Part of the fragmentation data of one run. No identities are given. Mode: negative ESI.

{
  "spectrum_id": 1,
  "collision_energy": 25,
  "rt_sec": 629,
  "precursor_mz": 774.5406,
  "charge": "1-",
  "ms2": [[253.218, 64], [267.234, 382], [281.249, 94], [285.260, 69], [329.250, 999], [444.289, 42], [462.301, 134], [714.548, 175], [774.549, 168]]
}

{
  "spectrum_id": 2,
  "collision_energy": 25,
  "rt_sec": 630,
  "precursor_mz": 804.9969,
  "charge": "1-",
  "ms2": [[255.234, 617], [256.238, 67], [281.250, 999], [282.253, 119], [744.559, 287], [745.560, 113]]
}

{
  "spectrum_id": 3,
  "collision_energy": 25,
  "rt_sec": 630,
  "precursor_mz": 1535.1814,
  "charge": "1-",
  "ms2": [[78.958, 48], [168.043, 79], [255.234, 79], [267.234, 46], [281.250, 143], [329.250, 171], [330.253, 67], [715.579, 999], [744.558, 100], [774.549, 61], [775.552, 67]]
}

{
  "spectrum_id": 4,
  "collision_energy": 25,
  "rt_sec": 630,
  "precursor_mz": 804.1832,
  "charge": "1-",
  "ms2": [[255.234, 589], [281.250, 999], [480.313, 45], [744.558, 427]]
}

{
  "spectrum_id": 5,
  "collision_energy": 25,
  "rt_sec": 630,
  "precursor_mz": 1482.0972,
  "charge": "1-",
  "ms2": [[259.245, 46], [303.234, 999], [329.250, 47], [418.276, 42], [436.286, 152], [722.371, 45], [722.514, 435], [748.537, 69]]
}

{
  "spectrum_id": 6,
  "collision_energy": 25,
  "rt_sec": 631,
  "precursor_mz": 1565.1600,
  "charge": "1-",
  "ms2": [[255.234, 523], [256.237, 126], [281.250, 999], [282.253, 262], [480.312, 53], [744.558, 614], [745.562, 584]]
}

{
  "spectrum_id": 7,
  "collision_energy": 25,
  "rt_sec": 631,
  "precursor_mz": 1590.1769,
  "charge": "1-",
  "ms2": [[255.234, 192], [281.250, 999], [744.558, 311], [770.574, 358]]
}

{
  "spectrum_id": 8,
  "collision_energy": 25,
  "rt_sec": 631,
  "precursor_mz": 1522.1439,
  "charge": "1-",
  "ms2": [[78.334, 126], [80.454, 110], [160.850, 111], [185.331, 131], [199.987, 110], [253.218, 814], [255.234, 500], [260.500, 119], [281.251, 999], [301.862, 117], [312.787, 119], [323.453, 120], [327.236, 159], [451.656, 160], [647.953, 130], [702.551, 540], [744.559, 671], [1317.064, 128]]
}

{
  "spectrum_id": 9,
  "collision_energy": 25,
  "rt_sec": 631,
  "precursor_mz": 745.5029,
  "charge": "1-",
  "ms2": [[168.043, 45], [255.234, 515], [256.237, 309], [281.250, 999], [282.253, 761], [481.315, 40]]
}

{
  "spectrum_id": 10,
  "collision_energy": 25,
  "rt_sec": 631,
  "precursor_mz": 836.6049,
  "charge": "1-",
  "ms2": [[255.234, 999], [329.250, 65], [538.353, 49], [776.584, 345]]
}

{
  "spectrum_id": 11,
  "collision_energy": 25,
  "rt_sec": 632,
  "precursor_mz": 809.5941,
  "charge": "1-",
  "ms2": [[103.123, 97], [255.235, 295], [256.237, 519], [257.240, 426], [258.243, 176], [281.250, 428], [282.253, 948], [283.256, 999], [284.259, 612], [285.263, 157], [329.025, 92], [514.013, 97], [747.569, 196], [748.569, 126], [749.574, 836]]
}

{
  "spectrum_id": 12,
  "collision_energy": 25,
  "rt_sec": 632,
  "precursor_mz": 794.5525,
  "ms2": [[255.234, 386], [281.250, 999], [283.267, 100], [303.233, 225], [305.251, 151], [744.559, 278]]
}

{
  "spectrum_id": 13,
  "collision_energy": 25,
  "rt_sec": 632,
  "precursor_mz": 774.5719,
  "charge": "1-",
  "ms2": [[253.218, 122], [267.234, 555], [281.250, 110], [285.260, 63], [329.250, 999], [444.291, 48], [462.301, 128], [464.317, 42], [714.547, 241]]
}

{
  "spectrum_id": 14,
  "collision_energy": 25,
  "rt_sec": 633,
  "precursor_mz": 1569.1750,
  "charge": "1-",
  "ms2": [[75.838, 45], [82.556, 48], [216.490, 72], [250.239, 50], [251.620, 61], [255.234, 487], [256.238, 401], [257.240, 160], [281.250, 901], [282.253, 999], [283.257, 487], [284.260, 106], [482.320, 62], [744.563, 109], [745.565, 337], [746.563, 608], [747.567, 501], [748.564, 339]]
}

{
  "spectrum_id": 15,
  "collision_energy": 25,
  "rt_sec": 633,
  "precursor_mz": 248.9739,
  "ms2": [[126.478, 13], [137.818, 11], [147.302, 12], [154.022, 11], [206.276, 12], [248.974, 999]]
}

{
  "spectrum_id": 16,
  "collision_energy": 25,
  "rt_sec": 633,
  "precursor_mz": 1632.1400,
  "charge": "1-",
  "ms2": [[112.985, 999], [281.250, 135], [744.559, 93]]
}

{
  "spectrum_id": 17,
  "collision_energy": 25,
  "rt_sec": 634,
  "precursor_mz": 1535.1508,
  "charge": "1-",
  "ms2": [[78.958, 75], [168.043, 67], [253.218, 70], [255.235, 129], [267.234, 233], [281.250, 449], [282.253, 73], [329.250, 476], [330.254, 160], [462.306, 117], [714.548, 164], [715.576, 999], [744.558, 210], [745.559, 106], [774.549, 172], [775.553, 207], [1031.555, 67], [1227.086, 61]]
}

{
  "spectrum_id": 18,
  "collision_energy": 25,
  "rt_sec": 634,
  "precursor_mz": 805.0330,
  "ms2": [[255.234, 396], [256.237, 70], [281.250, 999], [282.253, 231], [480.314, 45], [744.558, 190], [745.562, 150]]
}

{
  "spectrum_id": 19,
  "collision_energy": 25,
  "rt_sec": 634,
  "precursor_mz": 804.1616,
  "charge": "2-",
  "ms2": [[255.234, 385], [281.250, 999], [480.310, 68], [744.558, 825]]
}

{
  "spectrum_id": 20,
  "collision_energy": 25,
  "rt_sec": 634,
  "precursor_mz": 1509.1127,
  "ms2": [[192.898, 75], [281.249, 160], [301.887, 82], [303.234, 999], [304.239, 374], [329.249, 680], [330.253, 194], [346.334, 87], [436.284, 109], [748.534, 471], [749.536, 528], [886.110, 85]]
}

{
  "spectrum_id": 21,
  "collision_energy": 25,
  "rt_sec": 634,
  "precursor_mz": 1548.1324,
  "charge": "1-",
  "ms2": [[78.958, 275], [147.631, 46], [152.995, 410], [253.218, 99], [255.234, 96], [279.233, 196], [281.250, 679], [283.266, 932], [417.243, 132], [419.258, 720], [437.266, 220], [701.515, 999], [702.535, 84], [728.563, 179], [744.556, 197], [788.548, 621], [1130.478, 51], [1296.137, 45]]
}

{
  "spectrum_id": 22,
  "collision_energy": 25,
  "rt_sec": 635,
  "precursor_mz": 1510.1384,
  "ms2": [[105.846, 80], [166.941, 80], [219.879, 90], [241.218, 586], [255.234, 406], [281.250, 765], [285.258, 99], [303.234, 830], [304.237, 257], [329.250, 999], [335.905, 79], [438.302, 109], [690.542, 512], [744.559, 654], [748.535, 142], [749.541, 158], [750.546, 842], [969.362, 96]]
}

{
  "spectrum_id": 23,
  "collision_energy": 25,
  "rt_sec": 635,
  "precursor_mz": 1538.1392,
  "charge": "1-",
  "ms2": [[87.502, 62], [103.790, 54], [125.741, 57], [215.171, 60], [255.233, 999], [256.238, 68], [281.249, 682], [282.254, 116], [283.263, 67], [303.236, 71], [329.251, 86], [385.074, 69], [388.797, 60], [480.309, 80], [716.569, 67], [718.547, 425], [744.560, 474], [778.556, 98]]
}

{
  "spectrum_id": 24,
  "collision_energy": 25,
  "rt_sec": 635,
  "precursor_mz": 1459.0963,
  "ms2": [[253.218, 391], [254.221, 91], [279.234, 999], [280.237, 261], [281.250, 45], [301.901, 80], [436.285, 87], [698.516, 300], [699.522, 276]]
}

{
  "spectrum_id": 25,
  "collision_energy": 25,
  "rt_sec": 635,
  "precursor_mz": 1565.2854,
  "ms2": [[255.234, 394], [256.237, 92], [281.250, 999], [282.253, 271], [480.312, 54], [744.558, 582], [745.562, 555]]
}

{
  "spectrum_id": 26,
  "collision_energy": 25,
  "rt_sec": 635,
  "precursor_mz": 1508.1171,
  "ms2": [[75.002, 65], [112.280, 95], [125.563, 61], [141.083, 60], [210.050, 63], [219.168, 69], [259.244, 61], [281.249, 192], [282.253, 121], [303.234, 999], [329.250, 618], [436.286, 168], [462.301, 85], [722.508, 116], [748.532, 667], [1000.667, 72]]
}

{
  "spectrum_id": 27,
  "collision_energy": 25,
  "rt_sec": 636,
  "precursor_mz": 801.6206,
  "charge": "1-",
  "ms2": [[78.958, 70], [168.043, 187], [267.234, 216], [268.237, 158], [281.249, 113], [282.252, 67], [741.592, 999]]
}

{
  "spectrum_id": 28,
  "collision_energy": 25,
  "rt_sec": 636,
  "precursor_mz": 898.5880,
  "ms2": [[112.985, 999]]
}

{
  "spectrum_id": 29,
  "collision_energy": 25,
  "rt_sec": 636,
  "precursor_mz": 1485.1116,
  "ms2": [[138.089, 45], [253.219, 230], [279.234, 999], [280.238, 246], [281.252, 41], [301.899, 101], [303.234, 260], [304.239, 82], [698.518, 253], [699.516, 268], [724.531, 78], [725.533, 95]]
}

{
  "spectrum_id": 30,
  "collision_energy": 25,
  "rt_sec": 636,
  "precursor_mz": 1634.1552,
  "ms2": [[110.707, 192], [112.985, 999], [115.365, 190], [158.652, 161], [180.044, 180], [301.895, 312], [442.433, 191], [519.169, 202], [556.551, 183], [1364.850, 254], [1405.114, 212]]
}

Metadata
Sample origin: Homo sapiens
Mass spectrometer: ABI Sciex 6600 TripleTOF
Study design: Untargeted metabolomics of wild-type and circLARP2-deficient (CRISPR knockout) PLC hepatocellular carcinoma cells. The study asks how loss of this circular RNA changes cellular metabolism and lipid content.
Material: Cultured cells
Genotype: circLARP2 knockout
Strain: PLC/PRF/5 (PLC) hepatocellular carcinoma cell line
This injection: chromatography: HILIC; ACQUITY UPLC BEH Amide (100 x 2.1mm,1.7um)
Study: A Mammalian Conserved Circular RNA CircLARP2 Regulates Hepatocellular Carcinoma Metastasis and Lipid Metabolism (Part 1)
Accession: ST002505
